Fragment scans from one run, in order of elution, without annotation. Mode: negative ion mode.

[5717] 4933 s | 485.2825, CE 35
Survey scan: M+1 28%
470.368  999
469.281  597
280.170  460
471.328  404
429.314  358
422.440  305
421.401  252
430.372  232
281.161  215
428.265  194
413.245  58
456.295  57
414.248  57
386.232  45

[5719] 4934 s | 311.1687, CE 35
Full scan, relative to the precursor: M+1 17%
182.959  999
293.329  245
267.167  121
184.024  95
247.236  82
198.015  69
170.014  42
283.301  30
248.861  29
239.104  28
225.245  25
253.126  22
226.217  21

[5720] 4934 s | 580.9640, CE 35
381.103  999
281.198  857
562.509  856
451.116  849
534.693  740
331.126  631
535.480  485
519.459  366
465.483  358
542.637  333
493.100  324
169.050  309
512.994  300
254.270  294

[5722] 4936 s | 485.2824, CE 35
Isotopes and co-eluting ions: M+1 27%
470.297  999
469.292  495
471.346  403
422.448  383
280.116  371
429.316  354
430.306  229
421.333  203
281.239  179
428.260  175
456.395  62
423.437  52
414.300  51
427.252  49

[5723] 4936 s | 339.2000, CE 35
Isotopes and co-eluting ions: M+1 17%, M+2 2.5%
183.017  999
170.059  73
196.986  61
183.973  60
321.232  58
275.242  44
225.082  34
239.107  31
198.055  25

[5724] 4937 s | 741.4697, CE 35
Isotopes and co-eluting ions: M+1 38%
505.325  999
277.263  87
413.136  40
487.377  22

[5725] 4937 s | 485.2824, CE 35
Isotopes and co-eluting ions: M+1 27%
471.327  999
430.294  523
470.365  509
472.313  384
431.306  326
423.379  250
281.181  249
282.258  198
429.485  195
422.501  172
280.195  136
469.204  129
428.394  110
414.325  68

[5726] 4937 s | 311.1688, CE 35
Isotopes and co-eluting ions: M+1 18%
182.982  999
293.196  364
183.964  123
267.294  120
197.983  82
239.139  73
170.041  56
265.187  33
225.272  31
197.037  24
253.264  22

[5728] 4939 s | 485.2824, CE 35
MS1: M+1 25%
470.286  999
469.333  691
280.161  451
429.270  419
471.286  392
422.378  314
430.285  260
421.400  250
428.304  209
281.134  190
427.392  71
413.288  51
414.335  50
472.423  41

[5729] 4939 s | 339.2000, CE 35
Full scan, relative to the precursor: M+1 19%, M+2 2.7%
183.002  999
184.084  72
169.990  68
321.224  63
197.089  50
225.061  44
239.145  43
275.292  38
198.021  26
253.154  21

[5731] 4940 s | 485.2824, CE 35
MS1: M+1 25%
471.368  999
472.461  358
423.459  357
430.257  309
470.319  292
281.114  200
280.155  167
429.427  157
431.430  150
282.249  127
469.215  72
441.167  61
424.434  56
428.670  52

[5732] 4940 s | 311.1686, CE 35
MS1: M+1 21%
183.003  999
293.308  353
184.126  133
267.183  112
198.116  106
249.267  63
196.975  50
170.033  39
290.997  24
283.209  24
253.160  23
239.016  21

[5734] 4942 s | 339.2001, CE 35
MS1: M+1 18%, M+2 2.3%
182.932  999
184.030  78
197.071  76
170.055  59
239.140  51
225.100  43

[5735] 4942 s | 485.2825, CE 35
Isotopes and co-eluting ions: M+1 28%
471.346  999
423.431  500
472.365  475
430.299  357
431.344  238
281.156  235
470.236  211
282.177  185
280.233  175
429.275  146
469.299  107
457.376  63
473.426  56
443.003  50

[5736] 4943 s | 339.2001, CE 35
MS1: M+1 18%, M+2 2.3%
183.006  999
183.957  264
185.083  78
321.362  76
170.010  62
196.973  58
322.204  55
275.277  52
198.094  48
225.158  34
295.349  28
240.092  26
276.320  25
226.120  25

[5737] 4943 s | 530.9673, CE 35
331.052  999
281.004  870
513.430  614
434.130  452
484.655  372
483.742  315
496.090  312
495.106  229
512.274  223
468.469  223
380.949  215
169.181  215
406.991  208
487.241  193

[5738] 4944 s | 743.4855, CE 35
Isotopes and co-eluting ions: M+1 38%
681.040  999
508.277  295
509.413  197
507.247  149
699.118  73
727.294  59
724.930  40
280.225  39
701.006  39
277.314  34
255.268  26

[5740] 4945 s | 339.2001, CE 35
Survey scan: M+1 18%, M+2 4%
182.944  999
183.940  212
185.103  91
321.369  64
197.001  60
170.027  60
275.265  52
239.047  35
322.310  34
198.034  28
240.026  26
225.160  25

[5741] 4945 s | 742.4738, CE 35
505.279  999
506.401  518
277.227  152
412.333  52
278.267  44
413.256  35
487.234  25

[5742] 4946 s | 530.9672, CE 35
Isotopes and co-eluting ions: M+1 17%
281.077  999
331.072  790
512.122  503
380.930  228
494.301  208
279.244  189
512.843  189
269.125  179
495.190  156
490.992  145
471.343  136
469.834  127
168.993  126
484.652  123

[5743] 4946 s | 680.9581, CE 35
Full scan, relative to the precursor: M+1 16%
437.203  999
280.964  900
635.341  860
636.645  612
634.223  511
663.273  425
621.568  411
612.947  386
451.342  363
584.470  332
369.141  303
581.474  288
661.088  279
642.467  272

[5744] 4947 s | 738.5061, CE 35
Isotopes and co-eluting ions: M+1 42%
279.314  999
476.265  143
720.174  101
701.857  90
648.588  50
694.903  49
486.438  48
608.306  43
508.387  40
692.325  36
647.364  35
717.940  32
675.406  30
691.665  29

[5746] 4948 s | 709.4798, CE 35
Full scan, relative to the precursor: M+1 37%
279.324  999
280.270  441
447.131  126
448.177  58
692.425  33
606.181  23
429.174  21
672.284  21

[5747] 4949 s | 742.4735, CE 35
505.283  999
506.261  642
277.243  157
412.144  52
278.231  39
414.293  30
673.929  21

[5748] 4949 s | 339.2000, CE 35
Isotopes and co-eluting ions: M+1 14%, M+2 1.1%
182.979  999
183.921  270
169.928  87
185.071  78
197.059  67
321.313  41
322.266  37
170.981  33
198.059  30
276.285  29
239.115  28
225.082  28
323.177  26
240.131  24

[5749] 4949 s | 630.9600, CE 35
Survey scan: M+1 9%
586.521  999
281.108  761
485.317  740
612.479  659
541.530  613
587.214  543
486.300  502
420.276  408
569.691  370
584.188  356
557.924  349
542.481  333
610.901  312
331.284  312

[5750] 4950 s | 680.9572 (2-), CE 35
437.504  999
612.843  480
281.164  312
621.293  280
451.503  275
481.033  261
381.093  259
663.421  237
660.882  213
662.716  199
661.938  193
330.881  176
279.255  165
637.409  129

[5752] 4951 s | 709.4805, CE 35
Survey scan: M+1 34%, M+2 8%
279.192  999
280.311  464
447.428  158
448.320  61
446.768  48
450.485  23
674.131  20

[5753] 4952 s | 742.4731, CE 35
505.306  999
506.299  497
277.334  114
412.328  88
413.254  32
487.492  22
724.295  22
488.472  20

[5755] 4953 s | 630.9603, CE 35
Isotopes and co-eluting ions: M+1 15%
584.377  999
485.424  926
431.210  693
331.113  525
380.890  373
612.645  324
613.265  315
612.030  267
614.415  267
587.048  254
595.599  254
280.982  250
268.870  243
240.130  241

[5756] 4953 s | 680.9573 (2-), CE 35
280.908  999
663.321  988
279.347  710
430.887  666
437.285  564
660.956  541
409.297  474
621.153  467
633.679  461
613.184  455
647.409  455
330.970  420
662.432  414
432.073  410

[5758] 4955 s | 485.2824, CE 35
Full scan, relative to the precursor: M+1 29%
469.321  999
470.360  656
421.358  491
280.177  464
429.284  354
428.293  260
422.438  121
471.326  97
413.220  70
427.381  69
430.376  64
281.127  63
455.261  61
386.285  50

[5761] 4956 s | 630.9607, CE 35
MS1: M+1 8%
381.039  999
584.133  906
430.936  639
612.149  611
480.886  572
486.760  567
395.292  554
281.173  546
331.171  525
218.942  492
599.256  468
485.365  468
613.129  413
586.143  385

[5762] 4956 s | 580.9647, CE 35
380.841  999
563.372  865
281.119  571
562.029  515
168.988  470
517.060  412
319.036  364
331.154  346
542.709  283
536.399  263
269.047  260
431.080  212
537.332  211
535.115  179

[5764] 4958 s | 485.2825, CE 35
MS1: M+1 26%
469.327  999
470.368  648
280.201  521
421.430  441
429.316  383
428.310  261
422.411  139
413.377  84
471.345  83
430.335  79
427.393  73
455.313  64
281.234  55
467.493  36

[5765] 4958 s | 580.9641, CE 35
563.525  999
281.047  734
545.177  542
319.240  453
562.500  450
330.913  321
519.198  258
537.500  255
381.186  203
544.172  179
550.481  168
561.169  157
536.687  153
431.231  152

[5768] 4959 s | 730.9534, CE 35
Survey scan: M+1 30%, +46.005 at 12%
712.979  999
380.855  633
281.059  508
713.593  445
645.890  329
523.200  298
480.784  288
686.318  280
581.278  280
663.250  273
567.046  260
711.192  259
631.607  256
531.819  238

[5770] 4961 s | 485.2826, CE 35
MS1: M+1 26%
469.239  999
470.313  575
421.351  514
280.136  427
429.277  385
428.244  242
422.489  133
471.400  95
413.243  84
430.394  69
427.237  61
455.282  57
281.174  47
386.310  42

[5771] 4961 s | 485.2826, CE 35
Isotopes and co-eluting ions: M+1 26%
470.356  999
471.373  399
422.402  382
280.150  336
429.371  313
469.219  310
430.317  270
281.189  176
421.340  154
428.344  142
472.234  61
414.265  54
423.319  52
456.325  47

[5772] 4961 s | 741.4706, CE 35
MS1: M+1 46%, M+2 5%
505.348  999
277.313  107
413.292  34

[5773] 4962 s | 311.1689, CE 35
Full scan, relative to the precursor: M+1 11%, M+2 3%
183.006  999
293.198  289
197.985  106
184.031  100
267.151  84
247.202  71
239.131  46
169.953  43
249.205  36
196.993  27
283.248  24
253.215  23
265.223  21

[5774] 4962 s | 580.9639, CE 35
381.118  999
281.013  706
563.551  597
562.442  549
536.213  458
535.474  366
534.629  335
519.312  315
330.987  292
522.563  288
537.591  284
501.435  238
513.651  226
318.989  212

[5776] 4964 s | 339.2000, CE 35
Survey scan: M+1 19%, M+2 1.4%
182.961  999
184.092  83
196.984  61
170.038  57
321.249  56
275.294  52
239.135  36
225.120  25
226.074  23

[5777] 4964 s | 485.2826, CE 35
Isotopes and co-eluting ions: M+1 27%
470.312  999
469.268  626
429.304  394
280.126  376
471.313  358
422.358  350
421.386  252
430.275  233
428.291  182
281.171  181
423.430  46
456.355  45
413.396  40
455.283  40

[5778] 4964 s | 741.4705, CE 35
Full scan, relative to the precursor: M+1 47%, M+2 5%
505.294  999
277.327  94
279.026  24
413.177  20

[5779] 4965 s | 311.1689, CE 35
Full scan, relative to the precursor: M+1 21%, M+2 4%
182.960  999
293.214  256
267.183  125
197.972  117
184.032  98
247.272  67
239.183  64
249.175  44
197.029  39
265.334  38
169.948  37
225.157  29

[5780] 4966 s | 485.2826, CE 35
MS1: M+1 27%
471.310  999
472.280  412
430.237  330
470.339  310
429.315  263
423.447  262
431.441  258
281.209  170
280.022  121
422.413  117
282.228  102
469.316  88
449.305  54
424.361  54

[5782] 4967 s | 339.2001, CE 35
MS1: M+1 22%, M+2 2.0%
183.020  999
184.013  72
170.018  71
275.200  68
321.244  58
197.086  54
225.142  42
239.132  34

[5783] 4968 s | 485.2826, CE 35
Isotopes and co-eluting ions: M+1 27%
470.296  999
471.356  442
280.213  395
422.369  376
429.315  294
430.363  262
469.325  253
281.167  212
428.323  206
421.337  182
468.719  66
414.292  54
456.353  53
472.474  52

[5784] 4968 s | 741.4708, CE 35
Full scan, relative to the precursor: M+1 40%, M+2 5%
505.275  999
277.230  111
281.260  27
723.138  23

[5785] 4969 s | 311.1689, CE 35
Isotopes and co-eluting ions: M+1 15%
183.007  999
293.223  265
198.058  140
267.260  138
184.058  124
169.897  75
249.152  69
196.964  56
239.128  46
269.178  29
253.117  27
251.164  25
265.039  22

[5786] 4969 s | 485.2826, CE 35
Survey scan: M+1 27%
471.306  999
472.417  487
423.487  353
470.333  273
431.434  268
430.336  260
281.103  247
429.326  242
422.851  236
282.160  156
428.077  133
469.200  118
415.426  99
441.164  75

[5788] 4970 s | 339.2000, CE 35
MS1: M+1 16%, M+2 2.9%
182.981  999
184.103  79
197.090  73
321.352  71
170.051  47
225.072  46
275.329  43
239.133  34
198.097  21

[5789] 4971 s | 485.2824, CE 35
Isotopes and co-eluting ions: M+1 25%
471.394  999
423.513  580
472.399  522
430.435  193
281.205  187
470.365  179
280.265  169
429.474  169
282.279  156
431.340  148
469.344  111
441.125  108
443.189  97
415.199  90

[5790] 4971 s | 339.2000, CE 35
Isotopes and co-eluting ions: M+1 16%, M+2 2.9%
182.981  999
184.023  276
184.947  93
322.356  88
197.130  54
170.043  52
275.271  51
239.200  39
321.305  32
276.345  31
198.119  27
240.145  24
225.922  21
295.712  20

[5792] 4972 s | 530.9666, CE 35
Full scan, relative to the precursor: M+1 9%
281.074  999
494.077  582
484.516  516
186.144  348
434.091  322
471.327  304
269.152  285
219.041  256
331.033  253
487.336  235
468.563  225
513.510  202
493.231  201
512.099  118

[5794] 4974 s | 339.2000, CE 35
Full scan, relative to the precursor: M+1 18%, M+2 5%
182.946  999
184.007  250
185.057  84
197.064  63
239.131  59
169.945  55
198.063  42
321.271  34
322.250  34
225.112  29
295.226  21

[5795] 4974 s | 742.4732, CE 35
505.242  999
506.304  354
412.309  61
278.298  25

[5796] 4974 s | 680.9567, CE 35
281.208  999
431.215  943
661.053  783
330.888  680
381.055  680
633.057  653
637.638  644
662.932  613
553.326  598
480.811  577
601.310  577
612.924  562
630.630  523
279.187  517

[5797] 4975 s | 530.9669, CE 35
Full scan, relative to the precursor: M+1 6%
281.123  999
512.296  726
485.423  674
331.045  659
380.950  490
471.257  465
494.262  439
513.374  434
186.193  422
495.250  361
434.226  338
451.216  320
499.868  309
218.931  235

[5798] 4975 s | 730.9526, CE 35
713.564  999
687.379  894
331.071  573
606.820  453
671.290  440
666.890  417
615.558  409
712.706  383
688.192  369
541.316  351
581.344  295
381.422  288
714.975  286
710.462  263

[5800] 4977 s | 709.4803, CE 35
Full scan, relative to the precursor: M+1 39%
279.234  999
280.342  500
447.267  218
448.286  66
690.014  32
676.277  32
690.792  31
695.529  27
650.527  27
395.480  26
664.099  22
646.192  21

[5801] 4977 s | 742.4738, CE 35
505.260  999
506.247  420
253.121  42
698.540  28
696.457  27
413.275  26
412.395  25

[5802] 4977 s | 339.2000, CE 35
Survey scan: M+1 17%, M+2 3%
182.980  999
183.984  231
185.053  88
169.978  55
197.061  53
322.357  46
226.140  31
239.156  30
198.052  28
225.111  27
240.162  26

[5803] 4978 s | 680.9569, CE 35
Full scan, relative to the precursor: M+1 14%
481.169  999
279.264  818
634.759  754
614.907  560
367.270  534
381.123  534
477.141  524
662.958  488
590.746  389
480.132  383
466.393  380
663.777  374
362.136  369
418.968  366

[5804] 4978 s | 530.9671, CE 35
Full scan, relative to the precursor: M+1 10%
331.130  999
494.199  740
281.056  710
381.005  495
484.330  396
501.240  374
439.326  298
456.526  270
519.162  259
496.180  252
513.234  233
268.943  210
485.007  163
521.974  162

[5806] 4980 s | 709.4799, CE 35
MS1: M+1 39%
279.285  999
280.282  348
447.310  159
430.334  38
692.054  28

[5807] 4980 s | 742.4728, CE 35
505.293  999
506.266  428
277.305  79
412.126  50
724.163  37
278.295  35
697.950  24
697.132  24
696.218  22

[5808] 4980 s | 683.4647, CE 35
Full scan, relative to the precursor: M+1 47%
277.226  999
665.180  262
279.271  208
625.239  128
423.327  106
525.176  81
469.089  71
253.268  66
281.133  63
645.775  61
620.248  57
422.431  55
581.205  54
484.174  54

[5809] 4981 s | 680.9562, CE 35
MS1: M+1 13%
634.908  999
662.799  936
636.253  697
618.355  563
281.125  531
624.282  512
272.053  465
339.370  454
279.238  445
381.019  426
620.161  424
590.948  414
437.219  396
651.847  389

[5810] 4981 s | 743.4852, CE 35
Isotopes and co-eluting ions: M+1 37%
681.011  999
508.337  277
509.389  210
507.326  139
700.924  47
281.273  27
506.329  25
277.174  23
726.216  23
704.891  22
279.258  21
414.450  20

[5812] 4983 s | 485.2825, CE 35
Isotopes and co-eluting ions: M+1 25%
469.298  999
470.335  596
421.415  477
280.175  456
429.253  378
428.296  236
422.358  98
471.339  75
413.374  64
455.331  57
427.243  54
386.328  45
430.312  44
467.348  35

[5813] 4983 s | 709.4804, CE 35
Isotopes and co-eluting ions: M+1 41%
279.192  999
280.327  408
447.215  164
448.319  85
638.219  25
691.268  24
665.752  23
692.696  22
683.451  22
555.293  20

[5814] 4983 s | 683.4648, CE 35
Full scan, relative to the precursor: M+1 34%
277.320  999
637.092  305
279.167  291
253.071  147
423.498  146
664.912  131
615.074  110
623.476  82
597.466  80
339.275  80
639.357  74
641.726  71
662.775  68
509.205  62

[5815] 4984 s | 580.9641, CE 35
563.330  999
330.973  994
381.183  622
431.116  327
281.210  282
497.311  280
521.320  272
438.233  252
479.252  249
422.200  246
485.287  220
553.282  219
500.064  207
481.122  195

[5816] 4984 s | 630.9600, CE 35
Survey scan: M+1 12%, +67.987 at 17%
613.047  999
612.119  956
584.339  926
486.465  853
330.960  783
586.552  659
485.317  611
556.476  605
515.295  570
218.886  536
591.225  457
381.245  455
507.458  438
281.157  410

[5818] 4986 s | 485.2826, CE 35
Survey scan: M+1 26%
469.283  999
470.340  600
421.377  457
280.161  457
429.351  363
428.253  241
422.481  95
471.375  82
430.344  64
427.245  63
455.205  63
413.298  58
281.248  46
467.384  35

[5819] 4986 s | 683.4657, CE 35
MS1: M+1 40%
277.323  999
255.248  365
664.788  262
663.027  174
253.292  166
665.771  158
580.032  150
423.332  139
623.279  131
603.493  102
445.303  93
643.016  78
663.813  68
660.680  67

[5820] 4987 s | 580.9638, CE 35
537.464  999
562.459  940
281.006  747
491.845  727
381.042  673
527.704  522
535.904  448
489.390  424
545.099  418
534.534  399
465.752  346
331.093  341
513.102  321
541.325  284

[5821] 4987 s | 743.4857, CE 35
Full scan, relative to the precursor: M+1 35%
680.992  999
508.293  307
509.378  267
507.360  165
279.272  60
280.331  40
725.007  36
700.753  35
281.331  25
413.396  20

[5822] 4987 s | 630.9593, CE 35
485.373  999
330.922  922
585.089  728
281.080  647
586.898  520
612.359  410
395.984  403
381.122  393
583.857  305
516.228  255
399.458  226
557.637  216
598.308  204
614.290  188

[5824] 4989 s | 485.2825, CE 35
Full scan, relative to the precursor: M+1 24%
469.311  999
470.263  668
280.141  493
421.388  443
429.238  344
428.306  228
422.439  130
471.348  94
455.315  76
413.269  71
386.204  59
281.207  53
430.284  53
427.253  48

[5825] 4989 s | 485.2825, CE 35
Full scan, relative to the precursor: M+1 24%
470.336  999
422.434  408
471.338  398
469.278  374
280.135  341
429.313  325
430.311  239
281.237  202
421.423  170
428.286  156
456.366  63
414.424  62
468.067  46
472.311  43

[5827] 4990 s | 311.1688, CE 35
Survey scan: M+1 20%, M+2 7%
183.005  999
293.270  312
198.049  84
184.061  73
239.171  62
197.079  45
249.182  44
169.938  39
267.276  29
211.212  22

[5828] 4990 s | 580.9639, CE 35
562.734  999
281.010  842
563.575  552
380.995  453
513.047  283
331.027  280
485.322  261
545.391  251
406.981  242
540.227  232
484.300  227
168.926  210
544.598  210
367.397  191

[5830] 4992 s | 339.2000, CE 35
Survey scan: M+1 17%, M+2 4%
182.951  999
183.990  76
275.294  73
321.224  60
170.059  55
239.096  51
196.977  48
225.083  25
226.047  23
295.342  22

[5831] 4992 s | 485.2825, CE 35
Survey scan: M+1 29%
470.343  999
471.325  548
469.351  500
422.318  386
280.183  364
429.320  308
430.368  246
428.490  242
421.388  212
281.148  205
472.355  50
423.450  48
468.436  46
414.346  44

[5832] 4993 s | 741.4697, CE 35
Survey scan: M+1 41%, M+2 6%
505.273  999
277.270  163
413.397  32
279.217  31

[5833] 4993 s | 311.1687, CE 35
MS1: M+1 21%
182.983  999
293.280  343
198.132  113
184.003  99
267.208  82
170.000  66
249.246  58
197.217  51
239.101  49
247.289  45
255.322  37
283.279  33
291.012  29
225.211  27

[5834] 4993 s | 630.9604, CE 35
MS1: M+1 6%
612.535  999
431.060  649
380.991  362
613.401  306
587.158  283
280.961  240
414.242  240
556.173  237
331.031  223
542.493  185
485.206  180
584.264  153
586.263  148
595.583  147

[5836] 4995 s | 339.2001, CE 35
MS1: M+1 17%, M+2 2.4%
182.998  999
184.067  69
275.276  67
321.271  61
170.085  61
196.999  47
239.161  42
225.058  32
294.954  31
226.160  23

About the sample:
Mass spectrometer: LTQ-FT (Thermo Fisher Scientific)
Sample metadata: blank injection
Project: LC-MS analysis of parsley
